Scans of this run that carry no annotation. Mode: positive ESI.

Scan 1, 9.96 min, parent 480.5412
480.5446(1000)
478.5705(58)
442.2952(62)
347.1189(59)
301.1341(58)
266.1475(71)
247.0262(62)
243.2899(68)
242.2853(68)
184.8809(60)

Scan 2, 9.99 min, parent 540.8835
337.0640(93)
321.9031(96)
310.9241(93)
298.9138(180)
226.9505(162)
200.9531(1000)
158.9637(162)
129.9845(160)
119.0436(91)
106.9487(109)

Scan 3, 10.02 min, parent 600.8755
566.8787(259)
532.2733(176)
502.8952(161)
465.2148(170)
463.1994(176)
430.9128(476)
362.9290(592)
326.9259(158)
226.9511(1000)
158.9650(443)

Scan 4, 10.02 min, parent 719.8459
540.9221(256)
514.8951(369)
447.9107(503)
430.9142(289)
404.9037(234)
378.9066(311)
362.9278(276)
242.9385(221)
226.9494(1000)
158.9640(545)

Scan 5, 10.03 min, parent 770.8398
566.8825(57)
498.8993(81)
431.9210(56)
430.9141(194)
363.9384(57)
362.9277(382)
294.9424(164)
227.9580(84)
226.9531(1000)
158.9654(147)

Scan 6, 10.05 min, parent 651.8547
488.8650(238)
472.8748(151)
430.9024(209)
336.9316(158)
278.1426(180)
243.9432(165)
226.9537(1000)
198.9637(156)
174.9429(165)
120.0778(151)

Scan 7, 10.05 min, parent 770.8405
566.8829(216)
498.9117(62)
430.9171(520)
389.2894(86)
362.9279(587)
294.9423(179)
227.9585(143)
226.9947(70)
226.9532(1000)
158.9659(113)

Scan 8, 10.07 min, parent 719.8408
473.9022(184)
448.8998(219)
446.9065(317)
430.9258(214)
378.9254(257)
362.9315(327)
310.9290(479)
226.9517(1000)
200.9652(186)
158.9630(219)

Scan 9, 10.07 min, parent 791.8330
721.5380(203)
498.9186(399)
453.8469(179)
430.9139(179)
363.9331(189)
362.9278(529)
345.1563(254)
310.9974(172)
243.9385(289)
226.9530(1000)

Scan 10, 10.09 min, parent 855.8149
517.8685(164)
448.7980(164)
447.9134(347)
430.9079(411)
402.9701(197)
378.9198(217)
362.9267(186)
265.9681(197)
226.9509(1000)
158.9635(250)

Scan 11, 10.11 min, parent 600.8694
498.9083(310)
464.9050(144)
446.8928(159)
430.9071(305)
364.9303(144)
362.9280(680)
328.8931(195)
294.9423(276)
226.9523(1000)
158.9667(264)

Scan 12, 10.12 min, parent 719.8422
394.8832(170)
379.9255(172)
378.9160(248)
362.9316(229)
311.9254(202)
294.9398(204)
242.9399(271)
226.9514(1000)
202.0008(170)
158.9638(142)

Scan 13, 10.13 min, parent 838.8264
634.8662(132)
566.8882(115)
498.8975(407)
433.9138(84)
431.9156(139)
430.9133(799)
362.9238(505)
295.9312(105)
294.9362(125)
226.9503(1000)

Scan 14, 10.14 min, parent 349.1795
349.1785(1000)
347.2411(97)
347.1892(97)
321.3127(125)
309.1052(106)
293.2021(115)
293.1680(188)
254.2570(112)
213.0077(115)

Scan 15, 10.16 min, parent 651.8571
430.9230(199)
362.9229(290)
336.9303(189)
301.1658(161)
264.9286(158)
245.1129(153)
243.9424(251)
242.9305(202)
226.9523(1000)
174.0209(179)

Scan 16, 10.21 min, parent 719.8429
472.8934(255)
430.9001(264)
378.9153(240)
362.9251(534)
311.9263(299)
265.9572(276)
243.9439(281)
242.9301(443)
226.9511(1000)
200.9555(243)

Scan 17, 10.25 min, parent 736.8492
702.8688(162)
566.8856(88)
498.9059(138)
451.1770(106)
430.9092(218)
363.9406(78)
362.9352(225)
294.9464(99)
226.9535(1000)
158.9627(100)

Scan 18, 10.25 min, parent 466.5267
466.5332(1000)
464.3177(43)
362.3683(46)
254.1345(60)
233.1941(45)
226.9546(115)
200.9465(49)
159.9690(47)
135.0043(51)
90.9780(46)

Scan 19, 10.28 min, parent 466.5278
466.5291(1000)
464.3055(114)
457.0566(108)
407.2920(82)
329.1688(190)
242.2847(87)
226.9470(230)
158.9632(240)
129.9818(87)
123.9456(106)

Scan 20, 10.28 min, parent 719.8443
494.5620(219)
447.9292(278)
378.9031(212)
362.9192(245)
311.9213(195)
243.9391(841)
242.9296(344)
238.0745(212)
226.9506(1000)
158.9647(563)

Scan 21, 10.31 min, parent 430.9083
311.2954(86)
294.9350(74)
293.2933(83)
228.9630(99)
227.9522(76)
226.9522(166)
159.9653(76)
158.9629(1000)
135.0542(93)
90.9773(154)

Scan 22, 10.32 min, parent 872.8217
870.8251(174)
870.6900(154)
770.8514(299)
656.8939(205)
566.8777(581)
430.9053(523)
362.9285(305)
226.9526(1000)
197.9829(181)
158.9685(164)

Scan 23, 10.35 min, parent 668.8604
638.8321(174)
624.6831(163)
566.8876(280)
540.2593(163)
498.8992(220)
430.9096(477)
363.9335(157)
362.9227(480)
227.9472(171)
226.9483(1000)

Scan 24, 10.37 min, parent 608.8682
401.9257(135)
380.9442(107)
368.1838(112)
336.9246(277)
276.9377(116)
266.9672(144)
265.9606(154)
226.9532(311)
200.9534(1000)
135.0017(107)

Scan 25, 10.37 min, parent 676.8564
540.8862(354)
515.9038(236)
472.8947(442)
430.9255(255)
404.9096(349)
362.9379(257)
336.9255(772)
226.9498(1000)
200.9516(231)
158.9607(231)

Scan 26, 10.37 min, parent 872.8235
734.8087(168)
627.8503(209)
598.8347(194)
498.9062(213)
431.9152(197)
430.9162(362)
362.9247(498)
268.9610(203)
265.9633(171)
226.9513(1000)

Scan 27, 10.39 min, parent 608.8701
606.5043(106)
434.8929(105)
362.9230(101)
336.9292(108)
265.9661(273)
226.9545(282)
221.9642(108)
200.9541(1000)
158.9657(205)
90.9766(182)

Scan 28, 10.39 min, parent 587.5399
430.9248(283)
404.9744(257)
382.2919(274)
369.8798(279)
362.9328(310)
294.1805(248)
289.1568(301)
265.9767(341)
244.9496(265)
226.9554(1000)

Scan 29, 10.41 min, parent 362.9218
361.2682(156)
240.0602(118)
232.0568(141)
229.0198(136)
226.9524(252)
161.2055(108)
159.9621(126)
158.9648(1000)
149.0151(134)
92.9807(139)

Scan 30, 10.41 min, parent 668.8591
666.6033(167)
634.8779(225)
499.9281(175)
498.9055(327)
430.9160(453)
363.9286(183)
362.9307(241)
294.9418(267)
226.9554(1000)
158.9664(354)

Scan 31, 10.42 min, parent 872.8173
838.8546(146)
694.8496(156)
430.9132(246)
394.9005(188)
308.9820(128)
294.9467(170)
265.9765(234)
226.9543(1000)
200.9507(138)
150.1275(126)

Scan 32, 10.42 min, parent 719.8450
662.7960(232)
430.9172(349)
378.9108(225)
377.0176(213)
362.9290(454)
243.9409(314)
242.9278(267)
227.0003(203)
226.9515(1000)
200.9548(219)

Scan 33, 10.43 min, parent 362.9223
275.2022(288)
253.0540(294)
249.1623(272)
240.0661(304)
230.0577(478)
226.9502(543)
175.0759(304)
158.9631(1000)
149.0171(310)
90.9766(766)

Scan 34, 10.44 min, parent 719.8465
704.9832(238)
430.9117(168)
379.9106(157)
362.9285(369)
294.9401(190)
243.9408(296)
242.9230(245)
227.0026(152)
226.9517(1000)
200.9501(230)

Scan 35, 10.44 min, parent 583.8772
336.9277(360)
329.2435(300)
265.9607(284)
243.9395(533)
242.9217(345)
226.9530(767)
207.0902(269)
165.0892(269)
158.9637(1000)
107.9660(305)

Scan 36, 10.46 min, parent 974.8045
702.8507(319)
634.8749(281)
566.8853(476)
498.9006(636)
494.5463(326)
430.9123(1000)
362.9291(576)
294.9275(205)
226.9511(914)
158.9631(493)

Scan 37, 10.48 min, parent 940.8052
770.8586(243)
702.8523(192)
566.8920(171)
498.8951(235)
491.8889(141)
430.9053(149)
420.8797(149)
364.0927(176)
226.9500(1000)
158.9706(152)

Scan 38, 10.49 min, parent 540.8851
520.5757(143)
268.9471(178)
265.9608(275)
226.9468(577)
209.0067(164)
202.9599(143)
201.9518(148)
200.9524(1000)
158.9659(267)
131.9891(137)

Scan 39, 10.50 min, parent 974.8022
702.8713(318)
634.8817(334)
566.8878(800)
498.9076(854)
494.5625(184)
430.9156(479)
363.9300(234)
362.9295(459)
226.9536(1000)
158.9675(189)

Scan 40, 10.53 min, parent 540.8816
474.3386(180)
243.9437(141)
242.9252(143)
227.9691(141)
226.9633(208)
200.9599(1000)
198.9934(146)
158.9694(143)
135.0130(171)
129.9925(157)

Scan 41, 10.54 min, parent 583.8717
310.9448(181)
265.9775(428)
244.9893(181)
243.9506(269)
226.9627(1000)
200.9589(263)
174.9431(190)
158.9712(550)
117.0934(176)
81.0350(195)

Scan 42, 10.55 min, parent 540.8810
497.2903(142)
483.2719(145)
271.0042(198)
265.9927(307)
255.9423(177)
226.9732(366)
201.9694(159)
200.9729(1000)
135.0178(159)
129.9978(147)

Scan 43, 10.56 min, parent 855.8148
820.1145(204)
517.9617(188)
515.9435(292)
447.9442(435)
446.9358(304)
430.9499(258)
294.9569(280)
242.9483(246)
226.9741(1000)
158.9829(201)

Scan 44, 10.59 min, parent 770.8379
671.6381(56)
498.9373(104)
432.9527(73)
430.9542(506)
362.9612(737)
294.9663(164)
227.9818(56)
227.0208(66)
226.9738(1000)
158.9777(83)

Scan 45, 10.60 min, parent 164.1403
149.1350(160)
148.1269(99)
136.1180(107)
135.1171(1000)
134.1088(548)
133.1252(81)
123.0956(118)
120.0886(81)
119.0795(78)
73.0546(66)

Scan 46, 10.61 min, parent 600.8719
566.9457(195)
522.8466(167)
498.9478(246)
430.9622(398)
394.9253(147)
362.9588(216)
294.9641(213)
226.9725(1000)
211.1075(152)
158.9795(289)

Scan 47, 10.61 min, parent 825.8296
692.8971(183)
624.9042(232)
556.9410(199)
540.9365(196)
498.9600(185)
430.9468(256)
421.9475(253)
362.9597(330)
265.9860(191)
226.9717(1000)

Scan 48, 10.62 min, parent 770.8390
498.8976(69)
432.9293(52)
430.9186(422)
363.9306(50)
362.9278(537)
295.9523(57)
294.9389(151)
227.9543(63)
226.9545(1000)
158.9637(116)

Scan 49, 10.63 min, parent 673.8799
446.8960(224)
362.9311(240)
337.9334(208)
336.9355(469)
294.9370(181)
265.9604(603)
243.9422(216)
226.9549(707)
200.9533(1000)
158.9650(256)

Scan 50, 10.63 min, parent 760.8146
556.8636(371)
540.9162(200)
495.5768(300)
494.5721(1000)
488.8758(215)
420.8894(238)
393.3226(191)
362.9235(262)
352.9058(244)
226.9525(800)

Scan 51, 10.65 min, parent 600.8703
430.9123(461)
362.9286(376)
308.8970(183)
265.2599(183)
241.0766(197)
226.9526(1000)
200.9546(292)
175.9564(186)
158.9633(708)
129.9919(193)

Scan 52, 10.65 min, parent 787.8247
448.9184(147)
448.8889(183)
447.9059(179)
431.9309(168)
430.9144(162)
362.9198(298)
265.9607(260)
243.9434(215)
242.9314(281)
226.9505(1000)

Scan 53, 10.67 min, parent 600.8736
566.8898(94)
498.8954(125)
459.9516(91)
437.8827(91)
430.9143(193)
362.9211(389)
326.9022(91)
227.9550(90)
226.9500(1000)
158.9627(170)

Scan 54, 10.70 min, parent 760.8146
540.9097(209)
495.5699(257)
494.5618(1000)
490.9601(186)
472.8966(239)
362.9223(224)
352.8991(366)
336.9206(183)
226.9521(705)
158.9667(262)

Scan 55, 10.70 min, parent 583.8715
347.2169(159)
329.1999(156)
243.9420(301)
242.9233(348)
227.9602(159)
226.9524(1000)
174.9371(337)
158.9648(395)
129.9830(203)
107.9757(195)

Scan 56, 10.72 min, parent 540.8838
476.3418(163)
447.9027(265)
404.9212(254)
336.9278(528)
268.9379(163)
265.9617(655)
226.9518(848)
221.9928(160)
200.9511(1000)
158.9650(323)

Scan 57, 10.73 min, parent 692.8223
686.8278(149)
494.5664(285)
459.1725(149)
362.9308(199)
336.9279(245)
298.3067(162)
227.9563(162)
226.9516(1000)
216.9237(242)
158.9627(389)

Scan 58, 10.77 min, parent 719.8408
566.8732(185)
447.9095(273)
404.9004(267)
378.9016(409)
362.9243(260)
310.9055(364)
265.9638(303)
243.9383(421)
226.9522(1000)
158.9648(318)

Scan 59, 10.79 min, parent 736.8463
702.8564(258)
566.8918(268)
498.9076(312)
494.5627(295)
430.9090(396)
363.9286(201)
362.9247(583)
226.9527(1000)
158.9634(214)
132.9884(201)

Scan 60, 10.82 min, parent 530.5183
459.3885(142)
381.0757(175)
355.0961(132)
226.9503(1000)
200.9429(172)
197.9783(167)
158.9647(836)
140.1417(134)
135.0109(180)
129.9849(137)

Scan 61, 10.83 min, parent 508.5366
506.4781(687)
447.2587(489)
319.0767(496)
291.1431(473)
270.2669(473)
267.0096(511)
263.0861(489)
226.9126(703)
200.9181(1000)
129.9672(496)

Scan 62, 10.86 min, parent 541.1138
298.8246(203)
266.8906(227)
265.8960(243)
238.8584(190)
230.8717(207)
226.8904(350)
200.8965(1000)
197.9164(213)
158.9188(364)
132.9495(307)

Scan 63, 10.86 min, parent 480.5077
362.8518(689)
344.1133(544)
279.0412(556)
276.9874(833)
256.1957(600)
229.9957(644)
226.9967(678)
200.8887(533)
158.9198(1000)
140.9201(533)

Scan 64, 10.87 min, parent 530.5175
362.8935(161)
362.8291(284)
361.1405(164)
263.0554(188)
228.8924(188)
226.9290(185)
226.8894(1000)
158.9179(410)
123.0829(157)
90.9529(176)

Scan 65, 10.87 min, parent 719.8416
362.8260(139)
311.8388(228)
265.8898(160)
243.8751(245)
242.8620(241)
238.0379(139)
227.8892(183)
226.8864(1000)
200.8972(209)
157.0539(130)

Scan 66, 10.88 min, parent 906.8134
702.7412(98)
634.7518(204)
566.7765(587)
498.8035(422)
430.8286(1000)
428.1035(98)
363.8479(134)
362.8557(575)
294.8817(112)
226.9074(523)

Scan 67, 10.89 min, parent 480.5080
407.9164(370)
336.9457(286)
293.1348(305)
256.2115(1000)
240.2319(260)
235.0872(292)
228.1784(266)
226.9212(390)
203.1018(292)
187.9694(260)

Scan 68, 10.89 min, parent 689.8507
687.3114(183)
654.7957(134)
608.7798(183)
540.7668(146)
430.8331(278)
362.8486(353)
336.8562(129)
265.9107(296)
226.9042(1000)
158.9357(181)

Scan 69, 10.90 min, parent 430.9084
429.2530(70)
317.0408(68)
311.2597(74)
247.1346(85)
226.9232(453)
184.8671(77)
162.0275(75)
158.9450(1000)
91.9680(86)
90.9652(137)

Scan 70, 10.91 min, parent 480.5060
478.2353(968)
425.2198(919)
421.1852(968)
416.1765(935)
415.1176(903)
237.0959(871)
193.0545(903)
167.0460(1000)
153.0264(951)
151.1147(919)

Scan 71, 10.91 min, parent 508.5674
506.5118(922)
505.8402(578)
505.2988(711)
443.0719(578)
256.2346(589)
230.9037(578)
226.9176(1000)
175.1385(666)
158.9442(533)
129.9715(778)

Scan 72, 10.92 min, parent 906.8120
703.8434(161)
634.8540(247)
567.8705(176)
566.8638(352)
499.8807(185)
498.8819(605)
430.8936(891)
362.9081(1000)
226.9404(734)
158.9562(154)

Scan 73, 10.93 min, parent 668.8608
566.8613(169)
499.8809(162)
498.8786(354)
464.8534(169)
430.8937(541)
394.8570(159)
362.9102(522)
294.9312(180)
226.9425(1000)
158.9551(300)

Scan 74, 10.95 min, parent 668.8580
634.8718(147)
566.8912(175)
499.9047(118)
498.9010(232)
430.9101(290)
362.9293(248)
294.9403(115)
227.9601(121)
226.9524(1000)
189.1424(138)

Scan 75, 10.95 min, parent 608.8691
404.9106(317)
362.9241(182)
338.9313(202)
336.9250(990)
270.9698(177)
268.9369(338)
265.9623(315)
226.9517(596)
200.9515(1000)
158.9625(161)

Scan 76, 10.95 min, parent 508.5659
506.5496(1000)
392.3413(577)
391.2108(600)
371.1701(612)
371.1432(494)
327.2180(683)
325.2230(588)
270.3105(624)
226.9543(753)
158.9625(694)

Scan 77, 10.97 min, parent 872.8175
770.8497(144)
635.8813(142)
634.8804(154)
499.9184(113)
430.9129(273)
393.2991(265)
296.9553(132)
295.9376(113)
226.9516(1000)
158.9592(168)

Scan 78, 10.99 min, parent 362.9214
275.1179(204)
240.0595(266)
232.0525(294)
231.0430(201)
230.0650(180)
215.0321(223)
160.9614(226)
158.9637(1000)
148.1137(177)
90.9771(573)

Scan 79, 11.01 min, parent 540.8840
538.5922(156)
446.8982(177)
446.8308(196)
298.9240(153)
226.9516(296)
200.9504(1000)
158.9658(161)
134.9987(210)
130.9917(180)
129.9860(266)

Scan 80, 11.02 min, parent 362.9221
307.1559(110)
242.0621(142)
240.0660(140)
226.9502(162)
216.0423(132)
159.9708(122)
158.9630(1000)
129.9892(197)
112.9962(152)
90.9743(257)

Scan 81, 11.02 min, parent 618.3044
577.2866(135)
523.2205(437)
522.2279(251)
521.2202(1000)
335.0653(105)
334.0690(85)
333.0681(258)
317.0561(103)
315.0559(149)
226.9506(173)

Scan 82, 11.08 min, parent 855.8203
651.8624(365)
583.8760(274)
540.9180(220)
535.9093(217)
515.8912(239)
447.9027(211)
362.9225(277)
265.9586(211)
226.9518(1000)
158.9654(531)

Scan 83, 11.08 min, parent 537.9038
535.3430(286)
381.8068(183)
265.9643(286)
256.2546(171)
200.9536(1000)
197.9794(258)
162.9477(171)
158.9668(199)
130.9876(171)
129.9873(301)

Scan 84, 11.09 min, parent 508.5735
508.5794(1000)
502.8819(26)
477.2467(32)
330.8999(31)
270.3139(29)
232.0806(45)
174.9366(36)
167.0386(31)
158.9615(33)
140.9611(36)

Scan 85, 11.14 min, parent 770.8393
566.8961(48)
498.9011(78)
431.9200(59)
430.9152(461)
363.9274(72)
362.9260(625)
294.9408(161)
227.9530(57)
226.9524(1000)
158.9642(104)

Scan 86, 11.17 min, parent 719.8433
498.9019(180)
447.8992(266)
430.9007(139)
362.9197(141)
265.9727(148)
243.9415(146)
243.9116(148)
242.9242(154)
226.9508(1000)
158.9630(266)

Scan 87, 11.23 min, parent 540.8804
539.3047(122)
349.1652(147)
226.9520(213)
201.9582(130)
200.9516(1000)
197.9768(178)
158.9649(213)
135.0039(149)
129.9898(225)
106.9484(153)

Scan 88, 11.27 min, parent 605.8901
378.9314(151)
369.8741(172)
362.9369(167)
336.9240(151)
335.0611(191)
265.9636(682)
263.1183(167)
226.9508(1000)
200.9508(995)
129.9859(196)

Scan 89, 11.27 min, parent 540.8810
405.1886(168)
267.1659(140)
226.9533(308)
204.1591(153)
200.9519(1000)
197.9768(170)
158.9656(226)
135.0075(178)
129.9858(301)
90.9894(155)

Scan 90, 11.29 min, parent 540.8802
538.5464(102)
268.9526(105)
266.9588(155)
265.9648(181)
243.9442(103)
226.9552(306)
200.9523(1000)
158.9633(173)
135.0002(103)
129.9908(183)

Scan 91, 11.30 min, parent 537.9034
413.2554(179)
397.0961(176)
298.8998(179)
269.1204(188)
268.9376(185)
226.9400(455)
200.9439(1000)
197.9635(295)
158.9546(451)
129.9781(317)

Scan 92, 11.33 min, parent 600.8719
566.7794(129)
434.8387(105)
430.8468(110)
307.1164(89)
294.8872(168)
228.9187(104)
226.9125(1000)
219.1068(100)
195.8458(89)
158.9361(223)

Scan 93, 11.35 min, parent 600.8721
599.3711(209)
598.6919(133)
566.7306(130)
430.7910(638)
399.1685(104)
362.8264(389)
328.9300(130)
226.8873(1000)
202.9347(108)
158.9213(222)

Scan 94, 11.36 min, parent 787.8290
566.7217(192)
540.7405(238)
469.7917(231)
447.7733(241)
430.7893(264)
362.8248(402)
265.8886(161)
226.8877(1000)
197.9229(163)
158.9189(218)

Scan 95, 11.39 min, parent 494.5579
494.5636(1000)
492.5076(49)
478.2838(46)
460.8014(51)
343.1299(48)
270.3129(49)
242.2849(48)
226.9501(64)
158.9620(98)
128.9522(51)

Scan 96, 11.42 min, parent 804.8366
770.8375(358)
702.8601(657)
570.0336(204)
566.8934(216)
498.8959(327)
446.9014(201)
430.9102(849)
362.9277(799)
226.9484(1000)
158.9657(330)

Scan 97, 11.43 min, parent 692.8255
540.8843(203)
352.8910(337)
347.1363(148)
336.9243(230)
254.1135(157)
226.9498(1000)
216.9229(375)
200.9494(172)
158.9599(201)
129.9842(257)

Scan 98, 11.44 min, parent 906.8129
702.8622(91)
634.8672(160)
567.8787(106)
566.8829(178)
498.8967(418)
430.9086(1000)
362.9215(314)
294.9335(113)
226.9500(420)
158.9608(143)

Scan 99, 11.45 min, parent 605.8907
467.9465(133)
336.9183(333)
307.1954(137)
265.9571(554)
226.9906(146)
226.9491(688)
200.9982(124)
200.9506(1000)
158.9649(248)
129.9836(237)

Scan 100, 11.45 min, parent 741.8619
472.8978(365)
430.9151(240)
401.9269(234)
379.9075(314)
362.9218(223)
336.9229(1000)
265.9596(751)
226.9486(754)
200.9487(507)
158.9611(335)

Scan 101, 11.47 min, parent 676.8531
472.9456(264)
447.9420(290)
430.9550(342)
404.9470(449)
362.9550(251)
336.9579(935)
294.9709(342)
265.9901(440)
226.9731(1000)
200.9712(371)

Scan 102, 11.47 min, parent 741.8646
430.9599(307)
404.9514(241)
401.9703(295)
381.3306(259)
362.9567(161)
336.9583(520)
294.9603(159)
265.9816(1000)
226.9701(542)
200.9688(478)

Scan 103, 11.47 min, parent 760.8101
430.9574(395)
365.9618(267)
362.9534(388)
352.9264(422)
336.9537(260)
226.9724(1000)
216.9423(402)
200.9716(230)
198.0012(213)
184.0891(243)

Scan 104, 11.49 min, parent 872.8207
838.9559(196)
702.9595(182)
601.2598(164)
566.9688(241)
498.9775(223)
430.9734(627)
362.9828(442)
294.9712(174)
227.9956(182)
226.9835(1000)

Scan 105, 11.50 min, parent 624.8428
622.5927(170)
577.4495(182)
570.9774(219)
410.1678(182)
354.8687(170)
227.9886(313)
226.9853(1000)
216.9540(334)
200.9817(198)
158.9858(456)

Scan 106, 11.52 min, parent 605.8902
336.9455(403)
265.9735(662)
242.0220(261)
226.9623(594)
226.8992(222)
200.9626(1000)
197.9882(310)
159.9690(176)
158.9721(446)
129.9891(165)

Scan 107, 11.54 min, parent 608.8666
606.7225(196)
472.9049(196)
431.9125(181)
404.9114(335)
362.9217(308)
336.9274(1000)
265.9618(465)
249.1531(175)
226.9525(571)
200.9527(677)

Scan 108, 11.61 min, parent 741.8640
472.9030(307)
430.9095(348)
404.9098(251)
401.9440(266)
381.2969(285)
379.9248(307)
336.9301(483)
265.9590(978)
226.9498(1000)
158.9627(577)

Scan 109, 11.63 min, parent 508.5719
491.2887(505)
447.0788(526)
371.1875(1000)
371.1614(608)
363.2176(567)
331.2427(557)
298.9213(547)
238.9626(660)
226.9601(526)
158.9644(577)

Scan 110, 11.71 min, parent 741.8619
430.9582(183)
404.9527(262)
401.9720(254)
362.9617(566)
336.9575(324)
265.9876(319)
226.9767(1000)
200.9758(501)
174.9522(201)
158.9802(354)

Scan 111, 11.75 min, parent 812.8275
719.8703(179)
608.8901(462)
556.8892(171)
540.9056(199)
515.8889(168)
430.9157(311)
362.9369(204)
227.9611(202)
226.9598(1000)
150.1336(436)

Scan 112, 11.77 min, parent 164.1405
149.1268(357)
148.1178(425)
136.1139(405)
135.9225(127)
135.1112(1000)
134.1018(649)
121.1005(133)
120.0853(212)
107.0785(141)
106.0653(442)

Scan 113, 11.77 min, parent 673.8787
592.9045(188)
362.9399(232)
336.9429(381)
317.2269(159)
265.9732(802)
230.0594(137)
226.9625(1000)
200.9616(558)
158.9763(240)
90.9798(139)

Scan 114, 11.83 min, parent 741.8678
430.9486(300)
404.9514(269)
401.9707(237)
362.9549(194)
336.9540(448)
268.9633(254)
265.9857(1000)
242.9370(252)
226.9677(785)
200.9684(322)

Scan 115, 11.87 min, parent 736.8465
702.9378(321)
566.9478(227)
530.9273(151)
498.9704(157)
430.9620(360)
362.9709(281)
295.9771(137)
262.9056(148)
228.9872(153)
226.9770(1000)

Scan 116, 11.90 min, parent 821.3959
687.6470(83)
687.5228(131)
686.5269(267)
685.5231(1000)
660.9077(90)
430.9738(200)
226.9785(185)
158.9856(70)
158.1223(69)
155.1801(73)

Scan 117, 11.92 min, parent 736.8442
703.0278(167)
702.9615(215)
634.9749(218)
566.9680(291)
498.9740(268)
430.9787(711)
362.9797(703)
294.9843(249)
226.9850(1000)
158.9904(328)

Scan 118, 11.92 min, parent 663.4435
609.4775(427)
608.4919(324)
607.4797(652)
551.4094(1000)
496.3460(424)
495.3375(513)
472.9891(298)
430.9788(235)
226.9858(526)
216.9586(447)

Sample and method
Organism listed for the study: Scleractinia
Acquired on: maXis
Preparation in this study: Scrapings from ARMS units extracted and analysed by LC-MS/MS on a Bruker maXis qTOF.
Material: ARMS unit scrapings
Setting: coral reef with pH gradient, Papua New Guinea
Method: maXis qTOF LC-MS
Dataset: Papua New Guinea pH gradient ARMS
